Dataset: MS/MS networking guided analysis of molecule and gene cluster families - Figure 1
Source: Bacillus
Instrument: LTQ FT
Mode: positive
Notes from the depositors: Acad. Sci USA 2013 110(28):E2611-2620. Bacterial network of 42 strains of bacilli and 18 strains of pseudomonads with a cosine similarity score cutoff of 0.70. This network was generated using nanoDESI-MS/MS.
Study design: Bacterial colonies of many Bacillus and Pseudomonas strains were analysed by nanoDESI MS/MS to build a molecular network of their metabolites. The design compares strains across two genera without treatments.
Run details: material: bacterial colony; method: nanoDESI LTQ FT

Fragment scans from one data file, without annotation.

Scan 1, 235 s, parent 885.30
Major (15-100%): 621.363 660.300 661.413 673.377 702.223 703.338 791.411 810.585 825.595 840.341 865.418 866.390 867.371 868.415 | Minor (0-15%): 658.255 737.039 792.420 824.494

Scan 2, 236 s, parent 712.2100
Major (15-100%): 208.119 527.340 543.271 591.111 592.177 651.330 667.286 668.341 676.538 693.340 694.414 695.468 | Minor (0-15%): 369.102 540.685 564.490 565.324 652.371 702.773

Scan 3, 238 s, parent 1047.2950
Major (15-100%): 463.408 464.392 707.571 708.549 709.559 723.500 801.581 802.553 803.505 816.543 932.691 933.611 947.734 973.615 974.717 1027.694 1028.652 1029.657

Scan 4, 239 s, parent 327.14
Major (15-100%): 226.244 237.156 282.212 283.184 308.190 309.214 310.309 | Minor (0-15%): 156.169 229.278 238.150 251.271 255.225 267.194 269.210 280.206 281.208 290.347 297.297

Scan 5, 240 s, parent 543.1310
Major (15-100%): 364.415 365.177 398.300 484.225 501.177 526.348 527.457 528.307 535.084 536.034 537.114 | Minor (0-15%): 382.321 383.297 413.178 427.358 430.313 437.801 455.110

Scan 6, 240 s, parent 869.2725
Major (15-100%): 585.364 603.411 640.604 642.337 643.399 666.345 684.408 687.458 705.318 773.453 807.282 823.505 847.517 848.414 849.369 850.505 | Minor (0-15%): 774.382 808.217

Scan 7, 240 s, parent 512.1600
Major (15-100%): 305.198 349.188 374.139 392.196 396.383 398.384 451.374 452.158 467.276 493.290 494.221 502.075 | Minor (0-15%): 364.434 383.307 391.190 421.182 450.429 495.197

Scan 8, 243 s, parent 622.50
Major (15-100%): 459.301 460.224 494.202 510.210 531.997 533.219 549.072 561.199 562.200 563.231 577.382 578.323 579.380 587.622 592.228 603.384 604.256 605.266

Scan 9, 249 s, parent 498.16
Major (15-100%): 377.216 398.312 437.257 440.369 453.319 479.345 480.350 488.193 488.933 | Minor (0-15%): 350.251 351.235 369.269 378.187 384.431 385.330 454.302 467.426 481.413

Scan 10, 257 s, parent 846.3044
Major (15-100%): 324.973 486.968 503.261 504.221 689.570 698.360 699.318 700.254 725.009 731.426 745.472 756.563 785.891 802.498 810.294 827.487 828.429 829.500

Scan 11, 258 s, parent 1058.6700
Major (15-100%): 391.407 463.365 594.457 707.558 708.585 742.608 814.506 815.555 945.597 986.707 1040.635 | Minor (0-15%): 481.409 743.660 832.584 946.658 987.780 1022.643 1030.736

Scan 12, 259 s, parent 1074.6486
Major (15-100%): 479.247 723.509 724.477 758.547 830.469 831.515 961.648 962.635 1002.654 1056.656 | Minor (0-15%): 610.459 759.551 976.747 1003.645 1046.665 1047.767 1055.793 1057.676

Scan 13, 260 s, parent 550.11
Major (15-100%): 429.025 430.197 488.779 490.152 491.151 492.189 505.219 506.247 530.795 531.407 532.268 533.171 539.903 540.595 541.652 548.606 | Minor (0-15%): 387.306 459.491

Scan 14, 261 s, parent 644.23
Major (15-100%): 481.340 523.293 569.186 585.317 599.397 625.274 626.327 627.416 633.896 634.645 | Minor (0-15%): 480.417 497.352 526.248 528.367 546.319 583.392 600.395 635.610

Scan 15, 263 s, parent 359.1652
Major (15-100%): 245.254 314.169 322.375 329.351 340.352 341.325 342.279 350.659 | Minor (0-15%): 211.166 227.195 228.132 243.233 260.166 269.025 271.272 299.297 312.251 324.362

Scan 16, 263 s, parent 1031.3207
Major (15-100%): 391.357 463.367 594.454 693.547 707.486 708.548 714.538 786.485 787.506 800.539 801.568 917.558 918.597 931.644 932.691 958.738 1012.684 1013.651

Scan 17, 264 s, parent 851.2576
Major (15-100%): 509.212 527.269 671.276 672.228 689.303 690.377 791.287 792.348 | Minor (0-15%): 347.198 365.174 467.303 510.332 528.258 629.323 731.344 832.690 833.385 834.449

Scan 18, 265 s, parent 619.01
Major (15-100%): 447.430 503.527 517.400 518.378 574.536 582.164 599.618 600.385 601.335 609.573 | Minor (0-15%): 396.346 456.367 490.395 498.139 499.431 516.703 602.299 608.746

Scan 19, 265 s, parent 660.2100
Major (15-100%): 329.318 343.330 407.075 494.321 506.383 527.503 539.383 541.462 543.892 599.093 615.377 623.415 641.359 642.324 643.265 650.128 | Minor (0-15%): 497.256 547.623

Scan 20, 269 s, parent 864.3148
Major (15-100%): 521.358 642.461 684.262 691.799 743.153 745.519 747.389 749.574 773.293 776.347 818.113 819.403 820.385 832.959 844.827 845.508 846.338 847.380

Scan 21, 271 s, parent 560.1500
Major (15-100%): 397.338 439.217 469.461 477.574 499.419 500.255 524.222 541.310 542.281 543.265 550.120 558.625 | Minor (0-15%): 427.410 444.231 446.340 487.246 488.268 516.229

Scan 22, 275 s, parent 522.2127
Major (15-100%): 272.143 353.246 362.146 433.665 434.375 443.343 464.177 467.461 480.276 494.303 505.296 506.312 507.310 514.198 515.177 | Minor (0-15%): 404.219 410.184 450.513

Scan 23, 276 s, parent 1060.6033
Major (15-100%): 479.367 707.513 708.491 709.497 723.470 744.577 814.558 815.587 816.509 817.511 830.419 946.661 947.677 987.711 988.734 1032.652 1041.672 1042.691

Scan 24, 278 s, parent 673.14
Major (15-100%): 510.225 525.255 555.224 612.282 628.764 629.402 653.729 654.393 655.374 656.360 663.020 | Minor (0-15%): 331.168 526.240 527.225 552.079 557.423 572.450 630.414

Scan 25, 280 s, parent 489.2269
Major (15-100%): 357.228 398.193 428.269 429.140 444.246 470.281 471.240 472.241 479.123 479.972 | Minor (0-15%): 326.367 327.348 369.150 377.443 443.233 445.301 452.265 453.357

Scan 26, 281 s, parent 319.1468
Major (15-100%): 147.121 204.147 205.210 229.129 259.180 272.193 273.212 274.195 300.145 301.207 302.242 309.193 | Minor (0-15%): 130.110 228.190 256.240 258.171 282.125 283.142

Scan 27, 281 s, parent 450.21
Major (15-100%): 287.098 336.082 360.181 384.950 389.189 390.230 391.136 405.314 406.323 407.274 418.912 420.365 421.301 431.147 432.153 433.175 440.167 442.107

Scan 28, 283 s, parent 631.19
Major (15-100%): 469.353 510.161 541.147 556.270 557.221 558.235 569.633 570.383 571.286 586.244 587.208 600.107 601.045 612.223 613.248 614.333 620.879 622.573

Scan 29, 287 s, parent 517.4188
Major (15-100%): 264.248 345.334 346.124 354.232 426.127 426.906 435.413 436.392 457.157 458.175 486.083 487.122 488.326 498.255 499.291 500.272 507.471 509.104

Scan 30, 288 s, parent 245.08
Major (15-100%): 112.143 146.147 171.173 185.131 226.160 227.177 228.236 229.155 | Minor (0-15%): 147.113 157.156 199.235 200.134 200.952 235.893
